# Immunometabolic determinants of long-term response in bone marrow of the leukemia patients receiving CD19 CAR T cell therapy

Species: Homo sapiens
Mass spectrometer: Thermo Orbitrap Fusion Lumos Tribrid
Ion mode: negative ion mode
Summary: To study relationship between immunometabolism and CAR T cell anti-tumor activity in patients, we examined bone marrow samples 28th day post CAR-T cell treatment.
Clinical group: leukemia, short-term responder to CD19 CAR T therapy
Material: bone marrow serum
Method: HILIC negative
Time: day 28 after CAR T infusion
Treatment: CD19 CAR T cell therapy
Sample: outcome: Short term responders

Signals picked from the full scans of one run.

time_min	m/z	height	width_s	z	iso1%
5.50	530.3022	2.0e5	4	-	-
5.50	111.0088	1.6e5	11	-	-
5.50	257.2393	9.6e4	7	-	-
5.50	409.2367	9.6e4	2	-	-
5.50	138.0309	9.3e4	33	-	-
5.50	584.3585	9.1e4	3	-	-
5.51	397.2234	3.0e5	3	-	-
5.52	436.2836	1.0e6	2	1	23
5.52	540.3677	8.6e5	2	1	25
5.52	466.2943	5.8e5	2	1	26
5.52	293.0491	3.5e5	10	-	-
5.52	466.3306	3.0e5	2	-	-
5.52	81.0458	2.2e5	18	-	-
5.52	267.0721	1.5e5	10	-	-
5.52	309.0829	1.0e5	6	-	-
5.53	350.1511	4.8e5	3	1	19
5.53	570.3418	3.8e5	4	1	30
5.53	367.1036	2.4e5	8	1	22
5.53	217.0298	1.4e5	6	-	-
5.53	496.3050	1.1e5	4	-	-
5.54	215.0327	4.2e5	7	-	-
5.54	414.0981	9.6e4	10	-	-
5.55	526.2940	9.0e5	3	1	27
5.55	110.0441	1.3e5	25	-	-
5.56	160.9356	1.7e5	16	-	-
5.56	242.0518	1.5e5	8	-	-
5.56	265.0190	1.4e5	6	-	-
5.56	211.0612	1.0e5	15	-	-
5.56	312.1722	8.1e4	13	-	-
5.57	303.2331	1.8e5	2	-	-
5.57	482.3160	1.7e5	2	-	-
5.57	348.1930	9.4e4	4	-	-
5.57	141.0557	8.0e4	12	-	-
5.58	213.0171	8.9e4	10	-	-
5.59	498.2631	7.2e5	2	-	-
5.59	466.2943	2.9e5	2	-	-
5.59	250.9514	1.7e5	5	-	-
5.59	187.0248	1.1e5	11	-	-
5.59	265.1194	1.0e5	3	-	-
5.59	208.0615	8.4e4	6	-	-
5.59	407.1690	7.9e4	8	-	-
5.60	474.2631	8.4e5	3	1	21
5.60	558.2819	1.8e5	2	-	-
5.60	498.2839	1.1e5	3	-	-
5.60	217.0717	9.7e4	10	-	-
5.60	204.0665	8.1e4	6	-	-
5.61	598.3737	2.0e5	4	1	36
5.61	583.2571	1.9e5	4	1	35
5.61	350.0100	9.6e4	9	-	-
5.62	450.2630	9.4e5	3	1	24
5.62	355.0719	2.4e5	4	-	-
5.62	320.1141	1.2e5	6	-	-
5.63	281.0878	2.2e5	14	-	-
5.63	280.9759	1.3e5	7	-	-
5.63	232.9247	8.7e4	10	-	-
5.63	208.9346	8.4e4	8	-	-
5.63	263.0537	8.4e4	3	-	-
5.64	307.0801	1.5e5	6	-	-
5.64	273.0006	1.5e5	11	-	-
5.64	277.0053	8.8e4	7	-	-
5.64	119.0501	7.9e4	8	-	-
5.64	261.0293	7.9e4	8	-	-
5.65	188.0177	8.1e4	6	-	-
5.65	270.0049	7.8e4	12	-	-
5.66	457.2367	3.3e5	3	1	19
5.66	241.0749	1.2e5	10	-	-
5.66	424.2475	1.2e5	2	-	-
5.66	272.8832	1.0e5	8	-	-
5.66	104.0434	1.3e6	10	1	14
5.66	229.0694	6.0e5	6	1	8
5.66	215.0732	3.1e5	6	1	12
5.67	570.3421	6.0e5	4	1	29
5.67	184.0979	4.8e5	4	1	7
5.67	496.3050	1.8e5	4	1	26
5.67	245.0932	1.0e5	3	-	-
5.67	197.0316	8.2e4	7	-	-
5.67	360.1092	7.8e4	7	-	-
5.68	581.2416	2.3e5	3	1	35
5.68	129.0364	9.2e4	9	-	-
5.69	194.9059	2.7e5	10	-	-
5.69	182.0458	1.3e5	5	-	-
5.70	304.0804	5.8e5	8	1	16
5.70	433.2365	2.9e5	3	-	-
5.70	382.0910	1.1e5	7	-	-
5.71	254.6230	7.4e5	2	2	31
5.71	336.1356	3.7e5	3	1	19
5.71	510.2536	2.8e5	2	-	-
5.71	185.9626	2.8e5	12	-	-
5.71	350.1084	1.9e5	4	-	-
5.71	352.0163	1.4e5	9	-	-
5.71	328.1265	1.2e5	4	-	-
5.71	409.2365	9.9e4	2	-	-
5.71	197.0455	8.9e4	11	-	-
5.72	309.0454	6.1e5	5	1	8
5.72	331.1764	5.1e5	2	-	-
5.72	180.0524	1.4e5	3	-	-
5.72	225.0761	9.8e4	5	-	-
5.72	116.9325	7.9e4	14	-	-
5.73	294.9776	3.0e5	6	1	13
5.73	236.0096	2.6e5	5	-	-
5.73	128.0465	1.6e5	7	-	-
5.73	258.0480	1.5e5	6	-	-
5.73	423.0815	1.3e5	2	-	-
5.73	568.1329	1.1e5	2	-	-
5.73	227.1037	1.1e5	2	-	-
5.73	238.0067	8.3e4	4	-	-
5.73	321.9663	7.8e4	2	-	-
5.73	449.1655	7.7e4	4	-	-
5.74	403.1380	5.8e5	3	1	18
5.74	263.0286	3.7e5	7	1	11
5.74	425.1196	3.2e5	3	1	19
5.74	180.0289	2.6e5	6	-	-
5.74	391.1123	1.4e5	6	-	-
5.74	370.1259	1.2e5	4	-	-
5.74	374.1108	1.2e5	4	-	-
5.74	317.9688	9.2e4	6	-	-
5.75	347.0104	1.1e6	4	1	20
5.75	357.1094	6.7e5	3	1	32
5.75	260.0542	5.1e5	6	1	13
5.75	134.8946	4.7e5	3	-	-
5.75	194.0456	4.3e5	3	-	-
5.75	497.2761	2.9e5	2	1	29
5.75	136.8917	1.4e5	3	-	-
5.75	132.0455	1.4e5	4	-	-
5.75	356.0989	1.3e5	5	-	-
5.75	395.0654	1.1e5	2	-	-
5.75	275.9817	1.1e5	3	-	-
5.75	179.0487	1.1e5	2	-	-
5.75	336.0404	8.0e4	4	-	-
5.76	182.0821	2.7e5	3	-	-
5.76	180.0665	2.7e5	3	-	-
5.76	511.3029	2.3e5	2	-	-
5.76	548.2327	1.9e5	2	-	-
5.76	649.3482	1.3e5	2	-	-
5.76	533.2850	8.5e4	2	-	-
5.76	506.2663	7.9e4	3	-	-
5.77	255.6308	5.7e5	2	2	27
5.77	499.2918	2.6e5	2	-	-
5.77	313.1196	2.0e5	3	-	-
5.77	512.2692	2.0e5	2	-	-
5.77	530.3102	1.5e5	2	1	32
5.78	507.2239	8.9e5	2	1	28
5.78	269.1507	2.0e5	3	-	-
5.78	529.2062	1.1e5	2	-	-
5.78	161.0820	9.1e4	7	-	-
5.79	514.2848	4.4e5	3	1	29
5.79	277.0053	1.6e5	4	-	-
5.79	328.1623	1.1e5	2	2	32
5.80	229.0693	5.4e5	4	1	7
5.80	217.0030	5.1e5	7	1	7
5.80	196.9943	2.1e5	5	-	-
5.80	154.0371	1.9e5	4	-	-
5.80	188.0177	1.6e5	4	-	-
5.80	234.9758	1.3e5	9	-	-
5.80	193.0619	1.2e5	3	-	-
5.80	213.0381	1.1e5	4	-	-
5.80	583.2571	1.1e5	3	-	-
5.81	185.0431	5.0e5	5	1	8
5.81	310.1872	3.3e5	3	1	14
5.81	281.0879	2.1e5	3	-	-
5.81	266.1609	1.7e5	3	-	-
5.81	295.1147	1.3e5	3	-	-
5.81	188.0929	1.3e5	3	-	-
5.81	283.1035	1.3e5	4	-	-
5.81	123.0200	1.2e5	13	-	-
5.81	111.0312	1.2e5	5	-	-
5.81	269.1355	1.2e5	3	-	-
5.81	241.0749	1.1e5	5	-	-
5.81	294.1558	7.9e4	3	-	-
5.81	119.0169	7.2e5	21	-	-
5.81	188.0353	2.8e5	3	-	-
5.81	190.0544	2.7e5	4	-	-
5.81	144.0454	2.5e5	6	-	-
5.81	465.2498	1.7e5	2	-	-
5.81	305.0599	8.4e4	4	-	-
5.82	73.0297	7.3e5	2	-	-
5.82	172.9579	4.2e5	5	-	-
5.82	112.9891	1.8e5	7	-	-
5.82	179.0462	1.7e5	3	-	-
5.82	154.9474	1.3e5	5	-	-
5.82	261.0292	1.3e5	5	-	-
5.82	76.9700	8.2e4	5	-	-
5.83	94.9807	4.6e5	8	-	-
5.83	232.9247	2.2e5	3	-	-
5.83	528.1352	1.8e5	3	-	-
5.84	208.9346	4.4e5	2	-	-
5.84	166.0179	2.8e5	11	-	-
5.84	114.9340	1.6e5	5	-	-
5.84	146.9659	1.5e5	3	-	-
5.84	160.9987	1.3e5	2	-	-
5.84	112.9903	7.9e4	9	-	-
5.85	117.9286	4.0e5	5	1	9
5.85	159.9392	2.4e5	10	-	-
5.85	118.9269	1.1e5	4	-	-
5.86	249.0882	2.0e5	2	-	-
5.86	236.9529	1.8e5	3	-	-
5.86	239.0093	1.7e5	3	-	-
5.86	119.9469	1.7e5	3	-	-
5.86	224.9167	1.0e5	3	-	-
5.86	216.8537	9.8e4	3	-	-
